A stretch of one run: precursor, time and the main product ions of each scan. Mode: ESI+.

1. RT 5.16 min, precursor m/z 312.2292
peakList = {146.060: 0.70, 158.066: 0.14, 159.067: 0.49, 160.074: 0.15, 162.053: 0.38, 172.075: 0.20, 174.053: 0.38, 175.062: 1.00, 176.070: 0.10, 183.067: 0.16, 184.078: 0.60, 185.083: 0.18, 186.052: 0.23, 188.070: 0.63, 189.073: 0.11, 196.074: 0.11, 197.086: 0.09, 198.091: 0.57, 199.094: 0.17, 200.072: 0.15, 210.093: 0.17, 214.088: 0.10, 226.122: 0.21, 240.139: 0.09, 245.101: 0.12, 254.152: 0.11, 296.206: 0.20, 310.216: 0.20}

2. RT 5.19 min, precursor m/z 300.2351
peakList = {159.068: 0.18, 160.073: 0.04, 168.082: 0.02, 172.075: 0.13, 173.082: 0.04, 184.075: 0.26, 185.083: 0.15, 186.088: 0.05, 198.091: 0.02, 298.217: 0.64, 300.232: 1.00}

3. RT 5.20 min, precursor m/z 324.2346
peakList = {145.048: 0.03, 154.063: 0.03, 156.079: 0.05, 159.067: 0.13, 160.070: 0.06, 161.087: 0.04, 167.080: 0.04, 168.078: 0.05, 172.075: 0.83, 173.076: 0.16, 184.074: 0.37, 185.084: 0.15, 186.087: 0.12, 196.070: 0.06, 197.080: 0.06, 198.090: 0.25, 199.097: 0.09, 200.106: 0.03, 210.091: 0.05, 211.092: 0.06, 212.122: 0.03, 224.109: 0.05, 225.126: 0.04, 226.121: 0.06, 238.114: 0.05, 240.134: 0.04, 256.162: 0.03, 324.232: 1.00}

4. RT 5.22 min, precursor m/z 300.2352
peakList = {158.056: 0.01, 159.068: 0.17, 160.072: 0.02, 168.081: 0.01, 172.075: 0.13, 173.081: 0.02, 174.086: 0.01, 175.061: 0.01, 184.075: 0.09, 185.082: 0.04, 186.088: 0.03, 198.091: 0.01, 256.175: 0.01, 298.216: 0.25, 300.233: 1.00}

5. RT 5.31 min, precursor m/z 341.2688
peakList = {158.060: 0.22, 159.066: 1.00, 160.073: 0.21, 161.015: 0.12, 162.054: 0.40, 172.073: 0.43, 175.060: 0.13, 183.073: 0.27, 184.071: 0.37, 186.094: 0.21, 188.076: 0.21, 198.092: 0.25, 200.108: 0.25, 210.090: 0.25, 214.119: 0.17, 216.088: 0.15, 222.085: 0.13, 225.104: 0.24, 227.120: 0.13, 238.119: 0.28, 239.124: 0.12, 244.132: 0.24, 266.159: 0.15, 298.215: 0.13, 322.212: 0.29, 323.209: 0.14, 324.222: 0.27, 325.228: 0.26}

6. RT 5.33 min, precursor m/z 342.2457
peakList = {123.114: 0.03, 144.046: 0.03, 159.066: 0.29, 160.072: 0.09, 161.075: 0.06, 162.051: 0.04, 172.074: 0.26, 173.082: 0.14, 175.062: 0.14, 176.070: 0.14, 183.075: 0.03, 184.074: 0.09, 186.085: 0.08, 188.071: 0.06, 196.080: 0.10, 198.091: 0.11, 200.109: 0.04, 202.089: 0.06, 224.104: 0.05, 230.117: 0.06, 238.114: 0.03, 244.137: 0.04, 254.153: 0.04, 258.151: 0.03, 324.235: 0.08, 325.234: 0.07, 340.224: 0.21, 342.244: 1.00}

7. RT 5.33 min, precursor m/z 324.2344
peakList = {109.102: 0.02, 116.054: 0.02, 116.990: 0.02, 130.062: 0.02, 144.041: 0.02, 159.068: 0.20, 160.075: 0.09, 172.075: 0.53, 173.081: 0.13, 178.022: 0.02, 183.063: 0.05, 184.074: 0.23, 185.081: 0.15, 186.089: 0.15, 196.080: 0.02, 198.092: 0.28, 199.098: 0.15, 200.105: 0.04, 208.995: 0.03, 210.095: 0.04, 224.111: 0.05, 227.132: 0.03, 235.094: 0.03, 238.124: 0.02, 240.145: 0.03, 242.144: 0.03, 296.215: 0.02, 324.232: 1.00}

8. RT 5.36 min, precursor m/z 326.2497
peakList = {159.067: 0.18, 160.074: 0.05, 161.080: 0.02, 168.078: 0.02, 170.058: 0.02, 172.076: 0.27, 173.082: 0.09, 174.083: 0.02, 176.074: 0.01, 177.037: 0.01, 182.094: 0.02, 183.068: 0.08, 184.075: 0.16, 185.084: 0.09, 186.093: 0.03, 198.092: 0.20, 199.094: 0.05, 200.107: 0.02, 210.091: 0.02, 212.108: 0.02, 214.128: 0.01, 224.111: 0.01, 225.118: 0.04, 238.131: 0.01, 270.190: 0.01, 284.206: 0.01, 324.232: 0.47, 326.250: 1.00}

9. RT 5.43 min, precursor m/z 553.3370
peakList = {70.066: 0.10, 177.003: 0.12, 200.099: 0.08, 211.130: 0.39, 212.177: 0.07, 237.161: 0.06, 246.188: 0.06, 252.144: 0.07, 260.172: 0.06, 286.176: 0.13, 288.196: 0.10, 316.234: 0.06, 317.232: 0.06, 357.187: 0.71, 358.185: 0.11, 369.384: 0.07, 383.219: 0.07, 385.218: 0.06, 407.280: 0.67, 407.783: 0.11, 408.287: 0.25, 408.431: 0.05, 409.295: 0.16, 423.204: 0.06, 429.257: 0.06, 461.208: 0.08, 551.335: 0.09, 553.335: 1.00}

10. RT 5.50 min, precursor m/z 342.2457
peakList = {158.062: 0.04, 159.070: 0.24, 160.076: 0.04, 162.054: 0.04, 172.078: 0.18, 173.085: 0.03, 175.058: 0.04, 176.064: 0.02, 177.055: 0.02, 183.067: 0.02, 184.077: 0.08, 185.086: 0.04, 186.092: 0.08, 188.075: 0.07, 198.093: 0.09, 200.109: 0.08, 212.116: 0.02, 216.105: 0.02, 224.105: 0.05, 228.136: 0.02, 230.121: 0.03, 238.129: 0.02, 244.144: 0.04, 254.156: 0.04, 258.148: 0.03, 324.239: 0.08, 340.226: 0.11, 342.244: 1.00}

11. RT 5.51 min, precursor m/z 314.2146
peakList = {144.080: 0.07, 146.060: 0.15, 147.064: 0.08, 154.056: 0.06, 159.066: 0.15, 172.075: 0.09, 173.072: 0.07, 174.058: 0.06, 175.065: 0.67, 176.068: 0.07, 177.072: 0.06, 183.844: 0.08, 186.059: 0.48, 188.072: 0.23, 189.072: 0.24, 195.064: 0.05, 199.128: 0.07, 200.072: 0.18, 214.142: 0.07, 217.090: 0.05, 226.084: 0.06, 226.257: 0.05, 258.223: 0.05, 268.171: 0.05, 269.122: 0.06, 311.211: 0.05, 312.216: 0.13, 314.217: 1.00}

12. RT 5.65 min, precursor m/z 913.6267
peakList = {95.084: 0.02, 211.128: 0.07, 265.255: 0.02, 307.018: 0.02, 310.176: 0.02, 333.995: 0.03, 357.183: 0.09, 381.266: 0.03, 385.210: 0.02, 408.279: 0.02, 409.296: 0.11, 410.288: 0.07, 517.356: 0.02, 553.332: 0.08, 554.344: 0.05, 555.352: 1.00, 556.354: 0.23, 557.353: 0.06, 577.484: 0.05, 660.660: 0.03, 663.235: 0.05}

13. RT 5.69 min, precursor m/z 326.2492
peakList = {89.060: 0.10, 146.022: 0.06, 158.060: 0.12, 159.062: 0.24, 172.071: 0.12, 173.090: 0.07, 184.074: 0.34, 185.079: 0.09, 190.030: 0.25, 217.033: 0.09, 245.110: 0.08, 313.158: 0.05, 324.226: 0.09, 326.249: 1.00}

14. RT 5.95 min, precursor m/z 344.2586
peakList = {159.068: 0.13, 160.070: 0.12, 172.086: 0.05, 173.082: 0.08, 175.067: 0.14, 176.063: 0.06, 184.080: 0.11, 198.096: 0.10, 200.063: 0.06, 256.168: 0.07, 284.174: 0.08, 326.250: 0.09, 327.256: 0.05, 342.246: 0.25, 344.263: 1.00}

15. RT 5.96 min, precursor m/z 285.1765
peakList = {104.043: 0.07, 117.045: 0.07, 146.055: 0.12, 147.084: 0.09, 154.066: 0.07, 158.063: 0.13, 159.068: 0.18, 163.109: 0.07, 165.060: 0.07, 171.067: 0.10, 172.077: 0.35, 174.058: 0.26, 175.063: 0.37, 176.068: 0.12, 183.066: 0.08, 184.074: 0.12, 185.084: 0.20, 186.054: 1.00, 187.056: 0.14, 188.069: 0.29, 189.085: 0.08, 198.106: 0.09, 200.069: 0.12, 201.074: 0.13, 202.088: 0.09, 212.113: 0.07, 214.085: 0.07, 259.197: 0.07}

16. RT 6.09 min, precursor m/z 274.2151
peakList = {130.062: 0.20, 132.040: 0.21, 158.052: 0.27, 159.067: 0.12, 160.040: 0.10, 172.077: 0.52, 173.098: 0.20, 174.132: 0.13, 175.059: 0.79, 176.068: 0.21, 178.048: 0.17, 179.070: 0.23, 183.066: 0.17, 185.090: 0.20, 188.094: 0.15, 200.071: 0.17, 213.107: 0.16, 240.095: 0.15, 244.165: 0.14, 258.177: 1.00, 259.191: 0.56, 260.181: 0.19, 272.200: 0.98}

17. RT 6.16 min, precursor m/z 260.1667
peakList = {105.046: 0.07, 130.062: 0.07, 133.053: 0.05, 134.062: 0.10, 145.061: 0.07, 146.061: 0.11, 147.065: 0.08, 148.070: 0.15, 158.058: 0.16, 159.066: 0.10, 162.052: 0.15, 170.068: 0.06, 172.077: 0.06, 174.952: 0.04, 175.063: 0.35, 176.063: 0.20, 186.067: 0.05, 187.064: 0.07, 188.072: 0.07, 189.075: 0.06, 216.939: 0.06, 218.925: 0.05, 234.938: 0.07, 252.951: 0.06, 258.141: 0.05, 260.168: 1.00}

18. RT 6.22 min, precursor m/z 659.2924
peakList = {147.110: 0.06, 391.159: 0.04, 392.155: 0.11, 393.165: 0.05, 527.189: 0.05, 550.776: 0.04, 583.237: 0.04, 638.310: 0.03, 659.290: 1.00}

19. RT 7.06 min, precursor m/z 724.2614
peakList = {260.163: 0.02, 319.155: 0.02, 333.039: 0.03, 359.049: 0.10, 361.045: 0.03, 399.071: 0.05, 401.061: 0.02, 415.112: 0.04, 433.121: 0.03, 627.166: 0.05, 667.204: 0.06, 668.202: 0.02, 669.198: 0.05, 683.235: 0.73, 684.240: 0.22, 685.234: 0.21, 685.440: 1.00, 685.637: 0.02, 686.227: 0.07, 686.443: 0.30, 687.444: 0.02, 701.238: 0.02, 704.457: 0.03}

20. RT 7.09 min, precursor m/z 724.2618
peakList = {223.053: 0.02, 399.077: 0.02, 415.112: 0.05, 493.143: 0.02, 549.219: 0.03, 551.324: 0.02, 627.172: 0.03, 667.199: 0.06, 668.193: 0.04, 669.211: 0.03, 683.233: 0.54, 684.238: 0.14, 685.236: 0.23, 685.441: 1.00, 686.230: 0.05, 686.441: 0.28, 687.236: 0.02, 687.446: 0.03}

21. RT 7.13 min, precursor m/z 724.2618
peakList = {667.197: 0.03, 683.234: 0.21, 684.245: 0.06, 685.232: 0.06, 685.438: 1.00, 686.440: 0.34, 687.440: 0.03}

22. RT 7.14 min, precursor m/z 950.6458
peakList = {286.182: 1.00, 287.185: 0.22, 288.197: 0.96, 289.200: 0.17}

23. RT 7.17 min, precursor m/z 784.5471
peakList = {116.068: 0.05, 122.096: 1.00, 123.099: 0.20, 124.090: 0.21, 132.979: 0.06, 439.219: 0.04, 453.806: 0.07, 495.269: 0.06, 551.335: 0.10, 552.362: 0.04, 579.579: 0.04, 607.384: 0.05, 663.490: 0.03, 724.505: 0.06, 780.570: 0.04}

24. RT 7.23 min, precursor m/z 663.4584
peakList = {147.117: 0.04, 251.053: 0.02, 252.052: 0.02, 327.079: 0.14, 363.180: 0.03, 383.141: 0.36, 384.140: 0.08, 385.142: 0.05, 439.203: 0.63, 440.205: 0.11, 441.205: 0.03, 495.042: 0.03, 495.265: 1.00, 496.272: 0.32, 497.264: 0.06, 551.327: 0.74, 552.329: 0.22, 553.339: 0.06, 607.389: 0.22, 608.389: 0.10, 609.404: 0.02, 618.971: 0.02, 663.463: 0.04}

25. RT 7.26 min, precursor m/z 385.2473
peakList = {84.987: 0.04, 101.949: 0.05, 102.010: 0.47, 118.972: 0.04, 160.993: 0.76, 162.000: 0.07, 162.982: 0.04, 231.093: 0.05, 273.119: 1.00, 274.118: 0.29, 275.115: 0.28}

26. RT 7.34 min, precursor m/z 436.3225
peakList = {145.107: 0.02, 349.126: 0.02, 379.249: 0.02, 380.247: 0.10, 381.286: 0.03, 383.195: 0.02, 407.281: 0.02, 420.291: 0.03, 421.305: 0.02, 422.287: 0.02, 436.319: 1.00}

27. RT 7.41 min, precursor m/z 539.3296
peakList = {155.021: 0.05, 198.946: 0.05, 235.035: 0.05, 258.150: 0.07, 260.169: 0.04, 261.180: 0.05, 302.234: 0.07, 363.173: 0.04, 364.158: 0.07, 441.216: 0.30, 441.384: 0.04, 442.212: 0.08, 470.327: 0.03, 472.250: 0.04, 493.398: 0.04, 497.276: 1.00, 497.583: 0.04, 498.278: 0.37, 499.287: 0.19, 505.319: 0.04, 515.317: 0.04, 537.230: 0.04, 537.392: 0.23, 537.610: 0.04, 539.331: 0.25}

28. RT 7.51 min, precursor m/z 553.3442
peakList = {71.024: 0.05, 152.067: 0.05, 188.067: 0.04, 219.131: 0.04, 258.150: 0.04, 260.175: 0.03, 288.185: 0.11, 298.341: 0.10, 299.347: 0.05, 300.342: 0.06, 307.196: 0.03, 314.184: 0.06, 342.321: 0.03, 368.292: 0.03, 376.831: 0.04, 420.976: 0.04, 421.251: 0.05, 440.179: 0.05, 441.217: 0.08, 442.201: 0.04, 497.275: 0.30, 498.281: 0.12, 515.341: 0.04, 550.429: 0.03, 550.625: 1.00, 551.395: 0.04, 551.625: 0.48, 553.346: 0.04}

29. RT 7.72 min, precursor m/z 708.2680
peakList = {279.116: 0.07, 299.022: 0.07, 301.023: 0.08, 317.040: 0.10, 333.054: 0.08, 335.048: 0.04, 383.081: 0.09, 385.077: 0.03, 399.083: 0.06, 415.111: 0.09, 417.111: 0.05, 433.130: 0.07, 461.061: 0.05, 463.044: 0.04, 595.139: 0.04, 612.189: 0.04, 651.203: 0.17, 652.194: 0.06, 653.206: 0.08, 667.237: 1.00, 667.734: 0.05, 668.238: 0.41, 668.747: 0.03, 669.228: 0.47, 670.237: 0.11, 671.218: 0.04, 685.245: 0.04, 687.245: 0.06}

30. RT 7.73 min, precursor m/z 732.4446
peakList = {159.076: 0.04, 172.079: 0.04, 174.055: 0.03, 183.066: 0.03, 191.148: 0.02, 240.140: 0.04, 241.153: 0.03, 258.149: 0.20, 286.182: 0.03, 288.191: 0.03, 338.118: 0.07, 370.123: 0.03, 398.147: 0.04, 403.201: 0.07, 426.181: 0.12, 452.203: 0.03, 459.259: 0.03, 470.210: 0.06, 508.252: 0.03, 509.245: 0.04, 526.274: 0.43, 527.269: 0.16, 533.573: 0.03, 574.262: 0.04, 658.360: 0.05, 676.365: 0.07, 677.384: 0.03, 732.438: 1.00}

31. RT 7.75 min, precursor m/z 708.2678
peakList = {173.136: 0.06, 260.162: 0.14, 279.104: 0.08, 299.025: 0.17, 317.034: 0.12, 333.065: 0.17, 335.055: 0.05, 383.083: 0.15, 384.081: 0.05, 385.088: 0.06, 415.101: 0.06, 433.120: 0.19, 434.118: 0.06, 435.117: 0.05, 440.222: 0.05, 460.771: 0.05, 480.069: 0.06, 497.088: 0.05, 596.124: 0.05, 635.174: 0.09, 651.197: 0.08, 652.216: 0.07, 653.211: 0.12, 667.237: 1.00, 668.235: 0.51, 669.232: 0.49, 670.228: 0.07, 685.266: 0.09}

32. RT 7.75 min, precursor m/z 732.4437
peakList = {158.959: 0.07, 159.068: 0.06, 208.038: 0.06, 226.947: 0.05, 240.145: 0.06, 241.153: 0.11, 258.150: 0.12, 259.146: 0.06, 260.161: 0.14, 286.182: 0.06, 313.238: 0.06, 330.052: 0.07, 347.151: 0.05, 350.329: 0.06, 421.776: 0.07, 426.121: 0.05, 435.141: 0.07, 447.352: 0.06, 453.209: 0.07, 470.196: 0.08, 509.327: 0.08, 526.267: 0.23, 527.274: 0.29, 528.273: 0.14, 572.619: 0.06, 676.375: 0.10, 677.389: 0.11, 732.440: 1.00}

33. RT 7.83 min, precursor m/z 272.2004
peakList = {159.068: 0.19, 160.077: 0.16, 168.082: 0.06, 172.061: 0.12, 173.081: 0.05, 175.058: 0.14, 182.101: 0.07, 184.074: 0.27, 185.079: 0.25, 186.085: 0.12, 203.084: 0.08, 204.076: 0.04, 214.131: 0.05, 216.131: 0.05, 218.942: 0.07, 270.186: 0.27, 270.323: 0.07, 272.202: 1.00}

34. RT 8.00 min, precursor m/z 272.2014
peakList = {159.069: 0.49, 160.071: 0.07, 167.073: 0.08, 168.080: 0.06, 172.073: 0.12, 175.064: 0.04, 184.076: 0.32, 185.086: 0.15, 186.090: 0.07, 188.069: 0.11, 199.096: 0.09, 216.105: 0.08, 250.024: 0.09, 270.191: 0.23, 272.204: 1.00}

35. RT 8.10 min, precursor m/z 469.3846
peakList = {81.074: 0.06, 123.121: 0.05, 287.173: 0.11, 311.298: 0.53, 312.298: 0.27, 313.306: 0.05, 328.324: 0.11, 330.319: 0.08, 354.326: 0.05, 368.351: 1.00, 369.351: 0.15}

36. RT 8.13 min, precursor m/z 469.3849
peakList = {79.055: 0.12, 85.062: 0.13, 90.972: 0.08, 107.089: 0.07, 191.185: 0.07, 226.948: 0.09, 265.974: 0.06, 267.264: 0.07, 270.316: 0.07, 287.177: 0.29, 288.179: 0.08, 311.296: 0.66, 312.293: 0.09, 313.302: 0.06, 326.301: 0.09, 328.319: 0.33, 329.313: 0.06, 354.327: 0.07, 368.357: 1.00, 369.351: 0.12, 370.252: 0.06, 370.367: 0.12, 448.407: 0.06, 467.309: 0.10}

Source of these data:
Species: Pseudomonas aeruginosa
Instrument: microTOF LC
Study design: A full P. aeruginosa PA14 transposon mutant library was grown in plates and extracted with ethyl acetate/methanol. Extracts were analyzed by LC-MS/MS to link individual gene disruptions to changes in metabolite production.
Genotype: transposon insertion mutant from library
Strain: PA14
Extract: ethyl acetate/methanol
Title: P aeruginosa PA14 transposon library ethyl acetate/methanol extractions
